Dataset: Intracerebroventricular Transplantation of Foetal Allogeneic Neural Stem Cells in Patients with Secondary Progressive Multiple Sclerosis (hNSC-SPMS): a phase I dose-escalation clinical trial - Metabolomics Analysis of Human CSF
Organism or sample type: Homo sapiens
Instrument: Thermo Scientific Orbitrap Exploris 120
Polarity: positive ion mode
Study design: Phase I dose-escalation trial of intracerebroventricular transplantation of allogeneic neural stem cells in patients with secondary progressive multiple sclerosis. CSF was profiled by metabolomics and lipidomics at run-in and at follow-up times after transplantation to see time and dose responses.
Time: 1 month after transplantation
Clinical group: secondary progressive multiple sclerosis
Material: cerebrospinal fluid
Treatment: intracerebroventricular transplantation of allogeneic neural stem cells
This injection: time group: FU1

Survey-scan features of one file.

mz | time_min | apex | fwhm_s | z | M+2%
258.2792 | 2.15 | 2.2e5 | 2 | - | -
184.1696 | 2.15 | 1.6e5 | 1 | - | -
215.1641 | 2.15 | 1.5e5 | 1 | - | -
197.1536 | 2.15 | 1.3e5 | 1 | - | -
249.1460 | 2.15 | 1.1e5 | 3 | - | -
370.3091 | 2.15 | 7.1e4 | 4 | - | -
112.5279 | 2.15 | 5.8e4 | 7 | - | -
742.1967 | 2.15 | 5.6e4 | 9 | - | -
82.0482 | 2.15 | 5.0e4 | 3 | - | -
518.3220 | 2.15 | 6.3e5 | 3 | 1 | -
205.0171 | 2.15 | 1.3e5 | 8 | - | -
181.1223 | 2.15 | 1.2e5 | 2 | - | -
449.0788 | 2.15 | 1.1e5 | 2 | - | -
89.0084 | 2.15 | 6.7e4 | 5 | - | -
350.2302 | 2.15 | 6.4e4 | 2 | - | -
779.2313 | 2.15 | 5.7e4 | 7 | - | -
489.0713 | 2.16 | 4.3e5 | 2 | 1 | 23
211.1304 | 2.16 | 4.3e5 | 1 | - | -
431.0681 | 2.16 | 3.2e5 | 2 | 1 | -
409.2561 | 2.16 | 1.6e5 | 2 | - | -
296.1464 | 2.16 | 1.4e5 | 2 | - | -
125.0962 | 2.16 | 7.9e4 | 2 | - | -
406.8397 | 2.16 | 7.4e4 | 4 | - | -
359.2405 | 2.16 | 6.2e4 | 1 | - | -
243.1955 | 2.16 | 6.2e4 | 1 | - | -
113.0711 | 2.16 | 5.6e5 | 1 | - | -
165.1386 | 2.16 | 2.2e5 | 1 | - | -
393.3303 | 2.16 | 8.0e4 | 3 | - | -
299.1829 | 2.16 | 8.4e5 | 1 | 1 | -
111.1170 | 2.16 | 8.0e5 | 1 | - | -
171.1379 | 2.16 | 2.2e5 | 1 | - | -
99.0138 | 2.16 | 1.5e5 | 1 | - | -
90.0085 | 2.16 | 1.3e5 | 3 | - | -
294.2275 | 2.16 | 1.3e5 | 2 | - | -
277.2010 | 2.16 | 1.3e5 | 1 | - | -
669.1565 | 2.16 | 8.5e4 | 3 | - | -
359.0286 | 2.16 | 6.7e4 | 2 | - | -
279.1566 | 2.16 | 5.5e4 | 2 | - | -
327.0082 | 2.17 | 8.5e5 | 1 | - | -
329.0052 | 2.17 | 7.4e5 | 1 | - | -
173.1648 | 2.17 | 6.6e5 | 1 | - | -
794.5686 | 2.17 | 3.1e5 | 10 | 2 | -
770.5685 | 2.17 | 3.0e5 | 3 | 2 | -
784.0781 | 2.17 | 2.1e5 | 4 | - | -
782.0613 | 2.17 | 2.0e5 | 4 | 1 | -
769.5610 | 2.17 | 1.9e5 | 9 | 2 | -
781.0537 | 2.17 | 1.6e5 | 3 | - | -
807.0695 | 2.17 | 1.5e5 | 1 | - | -
809.0846 | 2.17 | 1.5e5 | 3 | 1 | -
821.0846 | 2.17 | 1.3e5 | 1 | 2 | -
772.0773 | 2.17 | 1.3e5 | 3 | - | -
780.1915 | 2.17 | 1.2e5 | 1 | - | -
798.5990 | 2.17 | 1.0e5 | 2 | - | -
704.1935 | 2.17 | 1.0e5 | 2 | - | -
498.3462 | 2.17 | 1.0e5 | 3 | - | -
357.8031 | 2.17 | 8.3e4 | 3 | - | -
98.0137 | 2.17 | 7.8e4 | 5 | - | -
397.8346 | 2.17 | 6.9e4 | 4 | - | -
242.2115 | 2.17 | 5.1e5 | 2 | 1 | -
130.5334 | 2.17 | 2.4e5 | 4 | - | -
264.1933 | 2.17 | 1.8e5 | 2 | - | -
315.2143 | 2.17 | 1.2e5 | 2 | - | -
384.3250 | 2.17 | 1.2e5 | 3 | - | -
275.1619 | 2.17 | 9.4e4 | 1 | - | -
709.1484 | 2.17 | 9.4e4 | 3 | 1 | -
253.1799 | 2.17 | 9.3e4 | 1 | - | -
785.1465 | 2.17 | 8.5e4 | 1 | 1 | -
398.8424 | 2.17 | 7.5e4 | 5 | - | -
199.1692 | 2.17 | 6.8e4 | 2 | - | -
366.3067 | 2.17 | 6.4e4 | 5 | - | -
820.0769 | 2.17 | 6.3e4 | 2 | - | -
276.1934 | 2.18 | 7.1e5 | 1 | - | -
209.1536 | 2.18 | 4.2e5 | 1 | - | -
484.1159 | 2.18 | 8.5e4 | 1 | - | -
241.1800 | 2.18 | 6.8e4 | 5 | - | -
194.1539 | 2.18 | 6.3e4 | 2 | - | -
307.1517 | 2.18 | 5.4e4 | 2 | - | -
237.1849 | 2.18 | 7.4e4 | 2 | - | -
264.5877 | 2.18 | 6.2e4 | 1 | - | -
453.1676 | 2.19 | 9.1e5 | 1 | 1 | 9
488.3009 | 2.19 | 7.4e5 | 1 | 1 | -
135.0805 | 2.19 | 6.2e5 | 1 | - | -
165.0758 | 2.19 | 5.8e5 | 1 | - | -
276.0956 | 2.19 | 4.7e5 | 1 | 2 | -
867.3722 | 2.19 | 4.0e5 | 1 | 1 | -
494.2540 | 2.19 | 2.7e5 | 1 | - | -
483.2491 | 2.19 | 1.7e5 | 1 | - | -
515.1363 | 2.19 | 1.6e5 | 1 | - | -
184.1695 | 2.19 | 1.5e5 | 1 | - | -
375.0774 | 2.19 | 1.4e5 | 2 | - | -
135.0793 | 2.19 | 9.8e4 | 1 | - | -
244.0743 | 2.19 | 9.4e4 | 1 | - | -
473.2646 | 2.19 | 8.4e4 | 1 | - | -
373.0806 | 2.19 | 7.8e5 | 1 | - | -
249.2061 | 2.19 | 5.4e5 | 1 | - | -
356.0689 | 2.19 | 4.7e5 | 1 | - | -
505.1813 | 2.19 | 4.5e5 | 1 | 1 | -
357.0669 | 2.19 | 4.0e5 | 1 | - | -
177.0546 | 2.19 | 3.0e5 | 1 | - | -
391.0914 | 2.19 | 2.3e5 | 1 | - | -
266.1388 | 2.19 | 2.0e5 | 1 | - | -
211.1693 | 2.19 | 1.8e5 | 1 | - | -
408.1179 | 2.19 | 1.7e5 | 1 | - | -
233.1512 | 2.19 | 1.6e5 | 1 | - | -
223.0965 | 2.19 | 1.6e5 | 1 | - | -
243.5220 | 2.19 | 1.5e5 | 1 | - | -
151.1117 | 2.19 | 1.4e5 | 1 | - | -
614.8572 | 2.19 | 1.2e5 | 1 | - | -
613.8502 | 2.19 | 1.1e5 | 2 | 2 | -
554.2728 | 2.19 | 1.0e5 | 1 | - | -
223.0089 | 2.19 | 1.0e5 | 1 | - | -
254.5846 | 2.19 | 9.9e4 | 1 | - | -
193.1586 | 2.19 | 9.2e4 | 1 | - | -
628.3679 | 2.19 | 9.0e4 | 1 | - | -
445.0108 | 2.19 | 8.5e4 | 1 | - | -
295.1904 | 2.20 | 5.4e5 | 1 | - | -
277.1774 | 2.20 | 2.2e5 | 1 | - | -
255.1955 | 2.20 | 1.7e5 | 1 | - | -
310.2377 | 2.20 | 7.8e4 | 4 | - | -
292.2272 | 2.20 | 7.8e4 | 5 | - | -
116.0528 | 2.20 | 8.1e5 | 1 | - | -
171.1379 | 2.20 | 4.4e5 | 1 | - | -
771.5744 | 2.20 | 9.5e4 | 8 | - | -
433.2652 | 2.20 | 8.4e4 | 4 | - | -
130.5217 | 2.20 | 7.5e4 | 4 | - | -
794.0613 | 2.20 | 6.8e4 | 4 | - | -
153.1274 | 2.20 | 6.4e4 | 5 | - | -
256.2635 | 2.20 | 5.0e4 | 3 | - | -
444.7636 | 2.20 | 5.0e4 | 4 | - | -
185.1356 | 2.21 | 5.5e5 | 1 | - | -
167.1250 | 2.21 | 3.3e5 | 1 | - | -
374.0795 | 2.21 | 1.9e5 | 1 | - | -
420.2576 | 2.21 | 6.9e4 | 4 | - | -
305.2088 | 2.21 | 6.1e4 | 1 | - | -
313.2375 | 2.21 | 5.1e4 | 4 | - | -
113.0711 | 2.21 | 5.2e5 | 1 | - | -
124.0870 | 2.21 | 4.6e5 | 1 | - | -
83.0605 | 2.21 | 4.3e5 | 1 | - | -
420.7638 | 2.21 | 2.4e5 | 5 | 1 | -
413.2875 | 2.21 | 1.8e5 | 1 | - | -
87.0918 | 2.21 | 1.2e5 | 1 | - | -
481.0604 | 2.21 | 5.4e4 | 2 | - | -
406.7479 | 2.22 | 4.6e5 | 4 | - | -
298.3469 | 2.22 | 3.1e5 | 2 | 1 | -
407.7564 | 2.22 | 2.5e5 | 5 | 2 | -
795.0690 | 2.22 | 1.9e5 | 4 | - | -
770.5682 | 2.22 | 1.6e5 | 10 | 2 | -
784.0778 | 2.22 | 1.4e5 | 4 | - | -
808.0771 | 2.22 | 1.1e5 | 4 | - | -
201.1849 | 2.22 | 9.9e4 | 2 | - | -
809.0847 | 2.22 | 9.8e4 | 8 | 1 | -
90.0084 | 2.22 | 9.4e4 | 3 | - | -
332.2197 | 2.22 | 7.1e4 | 2 | - | -
163.9905 | 2.22 | 6.8e4 | 8 | - | -
286.3105 | 2.22 | 5.2e4 | 2 | - | -
183.1743 | 2.22 | 5.0e4 | 5 | - | -
188.0921 | 2.22 | 7.8e5 | 1 | - | -
114.0735 | 2.22 | 4.8e5 | 2 | - | -
585.2711 | 2.22 | 3.3e5 | 1 | - | -
269.1723 | 2.22 | 3.2e5 | 1 | - | -
167.0554 | 2.22 | 2.1e5 | 1 | - | -
179.1066 | 2.22 | 2.1e5 | 1 | - | -
149.0448 | 2.22 | 1.5e5 | 1 | - | -
432.7636 | 2.22 | 1.5e5 | 5 | - | -
190.0713 | 2.22 | 1.1e5 | 2 | - | -
781.0536 | 2.22 | 1.1e5 | 4 | - | -
769.5609 | 2.22 | 1.0e5 | 9 | - | -
786.6564 | 2.22 | 6.9e4 | 7 | 1 | -
189.0917 | 2.22 | 6.5e4 | 2 | - | -
94.0452 | 2.22 | 5.2e4 | 5 | - | -
305.1723 | 2.23 | 2.0e5 | 1 | - | -
137.1326 | 2.23 | 1.6e5 | 1 | - | -
807.0690 | 2.23 | 9.9e4 | 4 | - | -
820.0766 | 2.23 | 6.5e4 | 3 | 2 | -
196.1696 | 2.23 | 5.0e4 | 1 | - | -
323.1466 | 2.23 | 1.3e5 | 2 | - | -
329.2687 | 2.24 | 1.1e5 | 1 | - | -
357.8031 | 2.24 | 5.5e4 | 3 | - | -
256.2271 | 2.24 | 5.2e5 | 1 | - | -
212.2009 | 2.24 | 3.8e5 | 1 | - | -
278.2090 | 2.24 | 3.0e5 | 1 | - | -
369.2612 | 2.24 | 1.2e5 | 1 | - | -
268.2271 | 2.25 | 2.1e5 | 1 | - | -
278.2479 | 2.25 | 2.8e5 | 1 | 1 | -
290.2091 | 2.25 | 1.9e5 | 1 | - | -
281.1384 | 2.25 | 1.9e5 | 1 | - | -
318.2404 | 2.25 | 1.6e5 | 1 | - | -
505.0871 | 2.25 | 1.5e5 | 4 | 1 | 20
371.3269 | 2.25 | 9.4e4 | 2 | - | -
275.1254 | 2.25 | 6.6e4 | 1 | - | -
111.5218 | 2.25 | 6.4e4 | 3 | - | -
798.0931 | 2.25 | 6.0e4 | 6 | - | -
100.5101 | 2.25 | 5.5e4 | 6 | - | -
90.9768 | 2.25 | 5.0e5 | 4 | - | -
269.1748 | 2.26 | 3.1e5 | 1 | - | -
286.2013 | 2.26 | 2.1e5 | 1 | - | -
235.1329 | 2.26 | 1.6e5 | 1 | - | -
257.1149 | 2.26 | 1.4e5 | 1 | - | -
352.3212 | 2.26 | 7.3e4 | 2 | - | -
253.1798 | 2.26 | 5.4e4 | 1 | - | -
298.0818 | 2.26 | 8.2e5 | 1 | - | -
234.1619 | 2.26 | 7.6e5 | 1 | 1 | 34
141.9587 | 2.26 | 7.2e5 | 2 | - | -
224.0633 | 2.26 | 6.2e5 | 1 | - | -
299.0618 | 2.26 | 6.1e5 | 1 | - | -
281.0511 | 2.26 | 2.8e5 | 1 | - | -
288.2533 | 2.26 | 2.6e5 | 1 | - | -
159.9692 | 2.26 | 2.6e5 | 1 | - | -
322.0778 | 2.26 | 2.3e5 | 1 | - | -
198.1852 | 2.26 | 1.7e5 | 1 | - | -
369.0123 | 2.26 | 1.6e5 | 1 | - | -
180.9898 | 2.26 | 1.4e5 | 1 | - | -
791.5757 | 2.26 | 1.3e5 | 1 | - | -
300.0608 | 2.26 | 1.2e5 | 1 | - | -
764.5566 | 2.26 | 9.0e4 | 1 | - | -
301.0586 | 2.26 | 7.5e4 | 1 | - | -
138.9954 | 2.26 | 6.9e4 | 1 | - | -
753.5887 | 2.26 | 6.8e4 | 2 | 1 | -
786.5401 | 2.26 | 6.7e4 | 4 | 2 | -
329.2300 | 2.27 | 8.3e5 | 1 | 1 | -
236.1104 | 2.27 | 7.2e5 | 1 | - | -
113.0711 | 2.27 | 4.2e5 | 1 | - | -
124.0871 | 2.27 | 3.7e5 | 1 | - | -
307.2479 | 2.27 | 2.0e5 | 1 | - | -
332.1197 | 2.27 | 1.5e5 | 1 | - | -
338.0739 | 2.27 | 1.5e5 | 1 | - | -
327.2531 | 2.27 | 1.3e5 | 3 | - | -
339.0719 | 2.27 | 1.2e5 | 2 | - | -
315.0931 | 2.27 | 1.2e5 | 1 | - | -
373.2561 | 2.27 | 8.8e4 | 1 | - | -
252.1204 | 2.27 | 8.3e4 | 1 | - | -
324.2744 | 2.27 | 8.2e4 | 1 | - | -
356.3524 | 2.27 | 7.9e4 | 2 | 1 | -
249.1825 | 2.27 | 3.5e5 | 1 | - | -
367.2455 | 2.27 | 3.3e5 | 3 | 1 | -
83.0605 | 2.27 | 3.0e5 | 1 | - | -
179.1542 | 2.27 | 2.1e5 | 1 | - | -
227.2006 | 2.27 | 1.8e5 | 1 | - | -
205.1587 | 2.27 | 1.1e5 | 1 | - | -
307.1880 | 2.27 | 1.1e5 | 1 | - | -
402.3578 | 2.27 | 9.1e4 | 3 | - | -
87.0918 | 2.27 | 9.1e4 | 1 | - | -
187.1481 | 2.27 | 8.7e4 | 1 | - | -
99.0138 | 2.28 | 1.2e5 | 2 | - | -
433.0473 | 2.28 | 9.8e4 | 2 | - | -
415.0367 | 2.28 | 7.6e4 | 3 | - | -
299.2581 | 2.28 | 1.9e5 | 1 | - | -
277.1773 | 2.28 | 8.9e4 | 2 | - | -
324.3261 | 2.28 | 7.9e4 | 2 | - | -
237.1849 | 2.28 | 6.6e4 | 2 | - | -
264.0354 | 2.29 | 4.7e5 | 1 | - | -
391.0912 | 2.29 | 3.9e5 | 1 | - | -
796.0769 | 2.29 | 1.7e5 | 7 | - | -
876.5710 | 2.29 | 1.6e5 | 4 | - | -
874.5555 | 2.29 | 9.6e4 | 3 | - | -
756.5521 | 2.29 | 6.2e4 | 3 | - | -
210.1852 | 2.29 | 5.3e4 | 2 | - | -
563.0902 | 2.29 | 6.6e5 | 1 | 1 | 23
186.1852 | 2.29 | 5.1e5 | 1 | - | -
558.1348 | 2.29 | 4.4e5 | 1 | - | -
327.2143 | 2.29 | 2.7e5 | 1 | - | -
195.1016 | 2.29 | 2.6e5 | 1 | - | -
294.2428 | 2.29 | 2.2e5 | 1 | 1 | -
794.5681 | 2.29 | 2.1e5 | 14 | - | -
316.2248 | 2.29 | 1.9e5 | 1 | 1 | -
523.0978 | 2.29 | 1.6e5 | 1 | 1 | -
560.1313 | 2.29 | 1.5e5 | 1 | - | -
913.1983 | 2.29 | 5.2e4 | 9 | - | -
182.0093 | 2.29 | 3.6e5 | 1 | - | -
199.1692 | 2.29 | 1.8e5 | 1 | - | -
350.3054 | 2.29 | 1.4e5 | 1 | - | -
522.3557 | 2.29 | 1.2e5 | 7 | - | -
111.1170 | 2.29 | 1.0e5 | 1 | - | -
299.0618 | 2.30 | 2.1e5 | 2 | - | -
225.0429 | 2.30 | 1.3e5 | 1 | - | -
281.0511 | 2.30 | 8.3e4 | 2 | - | -
111.5221 | 2.30 | 7.4e4 | 5 | - | -
819.5747 | 2.30 | 5.1e4 | 13 | - | -
315.0930 | 2.30 | 4.0e5 | 1 | - | -
509.0741 | 2.30 | 1.1e5 | 2 | - | -
248.0590 | 2.30 | 8.8e4 | 2 | - | -
491.0851 | 2.30 | 8.0e4 | 1 | - | -
260.0182 | 2.30 | 6.3e4 | 1 | - | -
373.0805 | 2.30 | 5.5e4 | 2 | - | -
644.1902 | 2.31 | 3.3e5 | 3 | 1 | 38
355.0700 | 2.31 | 2.2e5 | 2 | 1 | 18
99.0138 | 2.31 | 1.1e5 | 2 | - | -
649.1456 | 2.31 | 9.8e4 | 2 | 1 | 35
291.1956 | 2.31 | 8.7e5 | 1 | 1 | -
276.1594 | 2.31 | 6.8e5 | 1 | - | -
451.0580 | 2.31 | 1.4e5 | 1 | - | -
473.0400 | 2.31 | 1.4e5 | 1 | 1 | -
253.1799 | 2.31 | 7.3e4 | 1 | - | -
361.5579 | 2.31 | 5.2e4 | 2 | - | -
103.9555 | 2.32 | 5.5e5 | 4 | - | -
485.1128 | 2.32 | 2.9e5 | 1 | 1 | -
105.9537 | 2.32 | 2.5e5 | 4 | - | -
595.1375 | 2.32 | 1.4e5 | 3 | 1 | 35
333.3346 | 2.32 | 8.4e4 | 4 | - | -
480.1572 | 2.32 | 5.5e4 | 2 | - | -
633.1507 | 2.32 | 7.3e5 | 2 | 1 | 37
693.1174 | 2.32 | 7.2e5 | 3 | 1 | 35
628.1952 | 2.32 | 7.1e5 | 2 | 1 | 27
289.1410 | 2.32 | 2.4e5 | 1 | - | -
427.0888 | 2.32 | 5.9e4 | 1 | - | -
364.2848 | 2.32 | 5.8e4 | 1 | - | -
357.0493 | 2.33 | 2.6e5 | 2 | 1 | -
931.2044 | 2.33 | 1.6e5 | 4 | 1 | 69
354.2851 | 2.33 | 1.1e5 | 1 | - | -
368.3160 | 2.33 | 1.1e5 | 2 | - | -
404.2773 | 2.33 | 6.2e4 | 2 | - | -
332.3313 | 2.33 | 3.7e5 | 4 | - | -
391.3014 | 2.33 | 6.1e4 | 5 | - | -
429.0889 | 2.34 | 8.4e5 | 1 | 1 | 20
314.3418 | 2.34 | 7.1e5 | 5 | 1 | -
178.0685 | 2.34 | 2.3e5 | 1 | - | -
407.1830 | 2.34 | 2.0e5 | 1 | - | -
926.2488 | 2.34 | 1.4e5 | 5 | 1 | 74
251.1279 | 2.34 | 1.3e5 | 1 | - | -
449.1639 | 2.34 | 2.0e5 | 1 | - | -
319.2244 | 2.34 | 9.0e4 | 2 | - | -
381.2613 | 2.34 | 6.4e4 | 1 | - | -
309.2061 | 2.34 | 4.1e5 | 1 | - | -
198.1852 | 2.34 | 2.0e5 | 1 | - | -
414.2277 | 2.35 | 9.0e5 | 1 | - | -
397.2010 | 2.35 | 2.5e5 | 1 | - | -
280.2635 | 2.35 | 2.3e5 | 2 | 1 | -
320.2560 | 2.35 | 1.7e5 | 2 | 1 | -
388.2824 | 2.35 | 1.7e5 | 1 | - | -
366.3003 | 2.35 | 1.0e5 | 1 | - | -
406.2929 | 2.35 | 8.3e4 | 2 | - | -
912.1978 | 2.35 | 6.5e4 | 11 | - | -
263.1278 | 2.35 | 6.3e4 | 1 | - | -
431.2981 | 2.35 | 7.9e4 | 1 | - | -
99.0139 | 2.35 | 6.6e4 | 4 | - | -
209.1536 | 2.36 | 7.6e5 | 1 | - | -
387.2718 | 2.36 | 2.3e5 | 1 | 1 | -
382.3166 | 2.36 | 6.3e4 | 1 | - | -
343.2455 | 2.36 | 4.8e5 | 1 | - | -
637.1091 | 2.36 | 3.0e5 | 2 | - | -
338.2902 | 2.36 | 1.2e5 | 1 | - | -
243.1356 | 2.36 | 1.1e5 | 1 | - | -
579.1060 | 2.36 | 9.8e4 | 2 | 1 | -
393.2613 | 2.36 | 6.3e4 | 4 | - | -
277.2374 | 2.37 | 3.9e5 | 1 | - | -
294.2639 | 2.37 | 3.5e5 | 1 | - | -
249.1850 | 2.37 | 3.5e5 | 1 | 1 | -
211.1094 | 2.37 | 1.2e5 | 1 | - | -
330.1806 | 2.37 | 7.9e4 | 1 | - | -
103.9555 | 2.37 | 7.6e5 | 1 | - | -
255.1931 | 2.37 | 7.1e5 | 1 | - | -
147.9836 | 2.37 | 6.3e5 | 8 | - | -
289.1540 | 2.37 | 6.2e5 | 1 | 1 | -
105.9537 | 2.37 | 3.4e5 | 3 | - | -
145.9792 | 2.37 | 2.1e5 | 6 | - | -
216.9227 | 2.37 | 7.7e4 | 5 | - | -
762.1810 | 2.37 | 5.9e4 | 2 | 1 | 48
335.2193 | 2.37 | 5.1e4 | 2 | - | -
241.1774 | 2.38 | 7.3e5 | 1 | - | -
235.1693 | 2.38 | 5.4e5 | 1 | - | -
559.1316 | 2.38 | 3.3e5 | 3 | - | -
147.9774 | 2.38 | 1.0e5 | 6 | - | -
381.2613 | 2.38 | 9.4e4 | 1 | - | -
318.2404 | 2.38 | 8.0e5 | 2 | 1 | -
124.0871 | 2.38 | 4.9e5 | 1 | - | -
296.2585 | 2.38 | 4.3e5 | 2 | 1 | -
113.0711 | 2.38 | 4.0e5 | 1 | - | -
487.0920 | 2.38 | 2.6e5 | 1 | - | -
355.2844 | 2.38 | 2.3e5 | 1 | - | -
83.0605 | 2.38 | 1.9e5 | 2 | - | -
561.1281 | 2.38 | 9.7e4 | 1 | 1 | -
593.1579 | 2.38 | 7.5e4 | 1 | 1 | -
821.0848 | 2.38 | 7.2e4 | 8 | - | -
745.1547 | 2.38 | 6.2e4 | 2 | 1 | -
357.3001 | 2.38 | 3.6e5 | 1 | 1 | -
390.2980 | 2.38 | 2.5e5 | 5 | - | -
204.1383 | 2.38 | 1.9e5 | 1 | - | -
277.1799 | 2.38 | 1.3e5 | 1 | - | -
375.3106 | 2.38 | 7.1e4 | 1 | - | -
465.2801 | 2.39 | 7.4e4 | 1 | - | -
417.3452 | 2.39 | 4.2e5 | 1 | 1 | -
365.1360 | 2.39 | 2.8e5 | 2 | 1 | -
498.9013 | 2.39 | 6.1e4 | 4 | - | -
544.3377 | 2.39 | 5.4e4 | 9 | - | -
167.0554 | 2.40 | 7.4e5 | 1 | - | -
149.0449 | 2.40 | 4.3e5 | 1 | - | -
158.9641 | 2.40 | 4.2e5 | 4 | - | -
790.5726 | 2.40 | 3.7e5 | 1 | 1 | -
816.5883 | 2.40 | 3.6e5 | 1 | 1 | -
135.0029 | 2.40 | 3.3e5 | 1 | - | -
443.0312 | 2.40 | 3.3e5 | 1 | 1 | -
856.5833 | 2.40 | 2.5e5 | 1 | 1 | -
362.9264 | 2.40 | 2.4e5 | 3 | - | -
415.0869 | 2.40 | 1.9e5 | 1 | - | -
741.1960 | 2.40 | 1.8e5 | 1 | - | -
849.5428 | 2.40 | 1.7e5 | 4 | - | -
427.0678 | 2.40 | 1.6e5 | 1 | - | -
294.9389 | 2.40 | 1.6e5 | 3 | - | -
433.0756 | 2.40 | 1.5e5 | 1 | - | -
851.5585 | 2.40 | 1.3e5 | 2 | 1 | -
